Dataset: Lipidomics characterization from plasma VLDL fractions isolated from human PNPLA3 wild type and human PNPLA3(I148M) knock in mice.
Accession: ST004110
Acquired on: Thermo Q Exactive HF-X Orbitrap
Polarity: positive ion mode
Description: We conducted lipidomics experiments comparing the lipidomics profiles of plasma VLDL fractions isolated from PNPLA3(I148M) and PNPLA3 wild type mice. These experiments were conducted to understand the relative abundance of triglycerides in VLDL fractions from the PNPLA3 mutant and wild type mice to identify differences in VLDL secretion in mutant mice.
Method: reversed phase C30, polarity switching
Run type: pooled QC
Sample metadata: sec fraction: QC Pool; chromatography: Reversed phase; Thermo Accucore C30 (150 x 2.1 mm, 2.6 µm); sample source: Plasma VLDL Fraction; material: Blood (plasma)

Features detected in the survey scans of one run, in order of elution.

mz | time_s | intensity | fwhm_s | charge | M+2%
725.6084 | 882 | 9.0e5 | 18 | 1 | -
234.0972 | 882 | 5.8e5 | 158 | - | -
679.5754 | 882 | 4.7e5 | 25 | 1 | -
422.3414 | 882 | 4.6e5 | 73 | - | -
739.5718 | 882 | 3.4e5 | 17 | - | -
232.1122 | 882 | 2.2e5 | 71 | - | -
760.6674 | 883 | 3.6e5 | 12 | - | -
218.1329 | 883 | 3.0e5 | 73 | - | -
350.2665 | 883 | 2.0e5 | 19 | - | -
327.1776 | 883 | 2.0e5 | 15 | - | -
210.1795 | 883 | 1.9e5 | 29 | - | -
705.5909 | 883 | 1.8e5 | 24 | - | -
735.6382 | 883 | 2.7e5 | 18 | - | -
722.5897 | 884 | 2.4e5 | 23 | - | -
420.3322 | 884 | 1.9e5 | 9 | - | -
231.0935 | 885 | 2.1e5 | 73 | - | -
453.3253 | 885 | 1.8e5 | 13 | - | -
800.2328 | 886 | 1.1e6 | 10 | 1 | 65
647.5591 | 886 | 4.0e5 | 11 | 1 | -
818.6071 | 886 | 3.4e5 | 11 | 1 | -
362.1510 | 886 | 3.3e5 | 75 | - | -
282.2790 | 886 | 3.0e5 | 72 | - | -
560.5248 | 886 | 2.1e5 | 19 | - | -
265.2386 | 886 | 2.0e5 | 70 | - | -
242.0347 | 886 | 1.9e5 | 69 | - | -
269.1971 | 886 | 1.9e5 | 69 | - | -
399.3083 | 887 | 3.2e5 | 74 | - | -
684.5574 | 887 | 2.1e5 | 6 | - | -
625.5774 | 887 | 1.8e5 | 12 | - | -
367.3247 | 888 | 3.7e5 | 73 | - | -
352.3209 | 888 | 3.4e5 | 71 | - | -
223.1917 | 889 | 2.7e5 | 73 | - | -
329.1933 | 889 | 1.8e5 | 19 | - | -
1050.3751 | 889 | 6.4e5 | 6 | 1 | 91
285.1307 | 889 | 4.5e5 | 35 | - | -
803.2476 | 889 | 2.7e5 | 5 | - | -
262.1131 | 889 | 1.9e5 | 18 | - | -
804.2466 | 890 | 2.2e5 | 6 | 1 | -
243.1093 | 891 | 2.3e5 | 71 | - | -
235.1301 | 891 | 2.1e5 | 70 | - | -
255.1061 | 892 | 3.6e5 | 11 | - | -
331.1123 | 892 | 1.8e5 | 19 | - | -
277.2385 | 893 | 2.2e5 | 71 | - | -
848.6174 | 894 | 4.0e5 | 9 | 1 | -
744.5545 | 896 | 9.8e5 | 7 | - | -
261.0657 | 896 | 3.9e5 | 34 | - | -
796.6215 | 896 | 3.5e5 | 5 | - | -
227.1755 | 896 | 2.3e5 | 71 | - | -
385.2925 | 897 | 1.8e5 | 15 | - | -
209.1007 | 898 | 7.2e5 | 13 | - | -
225.1347 | 898 | 6.9e5 | 105 | - | -
213.1346 | 898 | 6.4e5 | 145 | - | -
303.1175 | 898 | 6.7e5 | 21 | - | -
757.8409 | 900 | 1.0e6 | 9 | 2 | -
224.8588 | 900 | 8.8e5 | 8 | - | -
758.0718 | 900 | 8.1e5 | 10 | - | -
355.2816 | 901 | 1.0e6 | 40 | - | -
371.2767 | 901 | 9.6e5 | 19 | - | -
341.1087 | 901 | 8.1e5 | 9 | - | -
328.2537 | 901 | 6.8e5 | 12 | - | -
774.6011 | 902 | 8.0e5 | 16 | - | -
504.1073 | 902 | 6.8e5 | 7 | - | -
759.8364 | 902 | 5.7e5 | 10 | - | -
503.1073 | 903 | 1.0e6 | 8 | - | -
763.1796 | 903 | 6.6e5 | 7 | - | -
205.1447 | 903 | 4.9e5 | 14 | - | -
241.2021 | 904 | 5.7e5 | 19 | - | -
226.1743 | 904 | 6.5e5 | 304 | - | -
836.6164 | 905 | 7.8e5 | 7 | 1 | -
299.1098 | 905 | 5.4e5 | 86 | - | -
483.4089 | 906 | 4.8e5 | 63 | - | -
600.4685 | 906 | 4.7e5 | 64 | - | -
611.1853 | 906 | 3.4e5 | 52 | - | -
776.5582 | 907 | 1.1e6 | 8 | 1 | -
206.1036 | 907 | 5.1e5 | 64 | - | -
644.4950 | 907 | 3.0e5 | 60 | - | -
820.6229 | 908 | 6.6e5 | 8 | - | -
1057.2777 | 908 | 5.9e5 | 5 | 1 | -
1056.2761 | 908 | 5.2e5 | 6 | - | -
686.2023 | 908 | 5.1e5 | 29 | 1 | -
399.3084 | 908 | 4.1e5 | 63 | - | -
834.6018 | 908 | 3.6e5 | 12 | - | -
226.1912 | 908 | 2.9e5 | 60 | - | -
815.6266 | 908 | 2.9e5 | 7 | - | -
760.6676 | 909 | 1.8e5 | 14 | - | -
227.1139 | 911 | 4.3e5 | 62 | - | -
758.5699 | 911 | 3.1e5 | 52 | - | -
663.4541 | 912 | 7.0e5 | 66 | - | -
295.1878 | 912 | 2.1e5 | 59 | - | -
1000.9028 | 912 | 1.9e5 | 58 | - | -
521.5049 | 913 | 2.7e5 | 60 | - | -
753.6137 | 914 | 3.5e5 | 47 | - | -
794.6067 | 914 | 2.7e5 | 12 | 1 | -
681.4846 | 916 | 2.4e5 | 59 | - | -
269.1720 | 916 | 2.3e5 | 60 | - | -
1074.3066 | 916 | 2.2e5 | 7 | 1 | 99
720.5901 | 917 | 5.0e5 | 13 | - | -
211.1329 | 918 | 4.4e5 | 63 | - | -
824.6169 | 919 | 9.7e5 | 11 | 1 | 17
1052.3368 | 919 | 6.4e5 | 8 | 1 | 90
748.6131 | 919 | 1.8e5 | 12 | - | -
224.1758 | 920 | 2.1e5 | 60 | - | -
892.2089 | 920 | 1.7e5 | 5 | 1 | -
1038.3209 | 923 | 2.0e5 | 10 | - | -
443.3344 | 924 | 2.5e5 | 61 | - | -
747.5256 | 924 | 1.9e5 | 8 | - | -
874.2515 | 927 | 3.4e5 | 6 | 1 | 66
1040.3297 | 929 | 2.8e5 | 11 | 1 | 76
354.3367 | 929 | 1.8e5 | 58 | - | -
698.2556 | 929 | 5.9e5 | 6 | 1 | 50
212.1587 | 929 | 2.2e5 | 60 | - | -
818.1895 | 929 | 1.7e5 | 5 | - | -
752.5593 | 930 | 6.9e5 | 8 | 1 | -
1127.3154 | 932 | 1.9e5 | 5 | - | -
1084.2885 | 933 | 2.4e5 | 6 | 1 | 52
297.1221 | 933 | 2.0e5 | 60 | - | -
796.6222 | 934 | 7.2e5 | 14 | 1 | 16
838.6329 | 934 | 4.4e5 | 13 | 1 | -
255.1061 | 934 | 3.7e5 | 41 | - | -
1083.2879 | 934 | 1.8e5 | 5 | - | -
610.5412 | 935 | 2.1e5 | 6 | - | -
636.5571 | 937 | 6.7e5 | 6 | 1 | -
288.9219 | 938 | 2.2e5 | 59 | - | -
641.5119 | 938 | 2.0e5 | 6 | - | -
205.1295 | 940 | 4.7e5 | 62 | - | -
212.1492 | 940 | 2.0e5 | 60 | - | -
1011.9071 | 942 | 2.8e5 | 12 | 1 | 43
315.1774 | 942 | 2.6e5 | 62 | - | -
672.5260 | 942 | 2.2e5 | 58 | - | -
350.3264 | 943 | 6.3e5 | 66 | - | -
845.2370 | 943 | 2.0e5 | 5 | - | -
846.2376 | 943 | 1.8e5 | 4 | - | -
226.1802 | 945 | 3.6e5 | 61 | - | -
862.6332 | 945 | 3.2e5 | 12 | 1 | -
208.0395 | 945 | 2.0e5 | 59 | - | -
202.1381 | 945 | 1.7e5 | 58 | - | -
333.2998 | 946 | 2.9e5 | 60 | - | -
772.2385 | 947 | 3.9e5 | 6 | 1 | 51
277.2385 | 947 | 2.6e5 | 60 | - | -
256.1756 | 947 | 2.6e5 | 60 | - | -
261.0658 | 948 | 3.8e5 | 61 | - | -
284.2947 | 948 | 3.1e5 | 60 | - | -
280.0967 | 948 | 2.3e5 | 58 | - | -
728.5597 | 948 | 2.1e5 | 8 | - | -
329.1934 | 948 | 2.0e5 | 59 | - | -
255.2179 | 948 | 1.8e5 | 59 | - | -
754.5758 | 949 | 8.2e5 | 7 | 1 | -
1124.3944 | 949 | 3.9e5 | 6 | 1 | 97
663.5805 | 949 | 6.8e5 | 10 | 1 | -
658.6256 | 949 | 5.7e5 | 11 | 1 | -
772.6223 | 949 | 5.6e5 | 12 | 1 | -
213.1962 | 949 | 2.8e5 | 60 | - | -
268.1762 | 949 | 1.8e5 | 57 | - | -
621.6298 | 950 | 1.9e5 | 9 | - | -
759.6384 | 951 | 9.4e5 | 10 | 1 | -
874.2521 | 951 | 5.4e5 | 11 | 1 | 68
641.5988 | 951 | 4.2e5 | 10 | 1 | -
272.1549 | 951 | 2.1e5 | 59 | - | -
643.6107 | 951 | 1.9e5 | 8 | - | -
281.1355 | 952 | 2.6e5 | 59 | - | -
729.6596 | 953 | 3.1e5 | 24 | - | -
275.1239 | 954 | 2.7e5 | 42 | - | -
359.1675 | 954 | 2.0e5 | 60 | - | -
577.5677 | 954 | 2.0e5 | 59 | - | -
632.5831 | 954 | 1.8e5 | 12 | - | -
393.3205 | 955 | 2.3e5 | 59 | - | -
243.1452 | 955 | 2.1e5 | 59 | - | -
283.0803 | 955 | 2.0e5 | 60 | - | -
719.6502 | 955 | 1.8e5 | 53 | - | -
239.1273 | 956 | 2.8e5 | 62 | - | -
255.1816 | 956 | 2.4e5 | 59 | - | -
337.1045 | 957 | 7.5e5 | 181 | 1 | -
244.1908 | 957 | 3.9e5 | 61 | - | -
215.1254 | 957 | 4.0e5 | 62 | - | -
570.5473 | 957 | 3.7e5 | 5 | - | -
346.3331 | 957 | 3.4e5 | 7 | - | -
745.6567 | 957 | 3.2e5 | 19 | 1 | -
215.1139 | 957 | 3.0e5 | 61 | - | -
474.3906 | 957 | 2.7e5 | 60 | - | -
257.1722 | 957 | 1.7e5 | 59 | - | -
408.3086 | 958 | 8.4e5 | 44 | 1 | -
229.1296 | 958 | 6.0e5 | 65 | - | -
721.5863 | 958 | 5.9e5 | 42 | 1 | -
688.6406 | 958 | 5.3e5 | 42 | - | -
413.2662 | 958 | 5.2e5 | 41 | - | -
773.6884 | 958 | 4.9e5 | 62 | - | -
285.1308 | 958 | 4.9e5 | 63 | - | -
699.6041 | 958 | 4.6e5 | 64 | - | -
391.2838 | 958 | 4.4e5 | 61 | - | -
227.1502 | 958 | 4.3e5 | 64 | - | -
685.4361 | 958 | 4.2e5 | 60 | 1 | -
709.6134 | 958 | 3.8e5 | 37 | - | -
436.3573 | 958 | 3.7e5 | 61 | - | -
299.2581 | 958 | 3.3e5 | 6 | - | -
683.6576 | 958 | 3.3e5 | 61 | - | -
352.3209 | 958 | 3.1e5 | 60 | - | -
740.2661 | 958 | 2.9e5 | 6 | 1 | 46
236.1869 | 958 | 2.9e5 | 61 | - | -
517.2570 | 958 | 2.8e5 | 11 | - | -
310.2352 | 958 | 2.6e5 | 41 | - | -
